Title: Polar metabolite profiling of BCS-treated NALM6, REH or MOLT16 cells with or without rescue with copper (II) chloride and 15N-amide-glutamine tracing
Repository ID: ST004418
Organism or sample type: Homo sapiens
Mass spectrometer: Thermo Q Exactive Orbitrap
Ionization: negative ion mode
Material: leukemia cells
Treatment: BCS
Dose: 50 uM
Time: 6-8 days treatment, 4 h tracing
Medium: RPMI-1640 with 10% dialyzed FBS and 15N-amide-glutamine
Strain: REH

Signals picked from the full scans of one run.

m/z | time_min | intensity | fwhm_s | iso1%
399.042 | 10.47 | 2.4e6 | 12 | 14
417.054 | 10.47 | 1.9e6 | 12 | 16
440.999 | 10.47 | 8.4e5 | 12 | 17
227.962 | 10.47 | 8.1e5 | 26 | 10
189.023 | 10.47 | 6.7e5 | 13 | -
421.025 | 10.47 | 5.5e5 | 14 | -
368.009 | 10.47 | 4.8e5 | 13 | -
155.001 | 10.47 | 3.8e5 | 7 | -
166.016 | 10.47 | 3.7e5 | 18 | -
119.000 | 10.47 | 3.7e5 | 7 | -
289.068 | 10.47 | 3.4e5 | 12 | -
382.966 | 10.47 | 2.8e5 | 38 | -
439.051 | 10.47 | 2.4e5 | 9 | -
141.021 | 10.47 | 2.2e5 | 43 | -
506.082 | 10.47 | 1.7e5 | 9 | -
557.057 | 10.49 | 5.0e5 | 9 | 23
184.026 | 10.49 | 1.0e6 | 13 | -
183.972 | 10.49 | 7.5e5 | 26 | -
76.012 | 10.49 | 4.8e5 | 16 | -
140.037 | 10.49 | 3.5e5 | 21 | -
409.092 | 10.49 | 3.1e5 | 40 | 22
520.005 | 10.49 | 2.7e5 | 9 | -
522.078 | 10.49 | 2.7e5 | 10 | -
318.047 | 10.49 | 1.8e5 | 13 | -
454.066 | 10.51 | 2.8e5 | 12 | -
228.997 | 10.52 | 1.2e6 | 16 | 11
233.012 | 10.52 | 4.2e5 | 15 | -
438.983 | 10.54 | 3.6e5 | 12 | -
437.019 | 10.54 | 1.5e6 | 11 | 14
314.055 | 10.54 | 1.4e6 | 14 | 9
437.035 | 10.54 | 6.7e5 | 12 | 11
313.058 | 10.54 | 5.7e5 | 14 | -
459.001 | 10.54 | 3.6e5 | 11 | -
409.034 | 10.54 | 2.6e5 | 6 | -
456.994 | 10.54 | 2.5e5 | 12 | 25
118.053 | 10.54 | 2.3e5 | 22 | -
442.066 | 10.54 | 1.6e5 | 18 | -
229.013 | 10.56 | 1.8e6 | 14 | 6
96.970 | 10.59 | 8.0e5 | 6 | -
170.047 | 10.59 | 4.9e5 | 19 | -
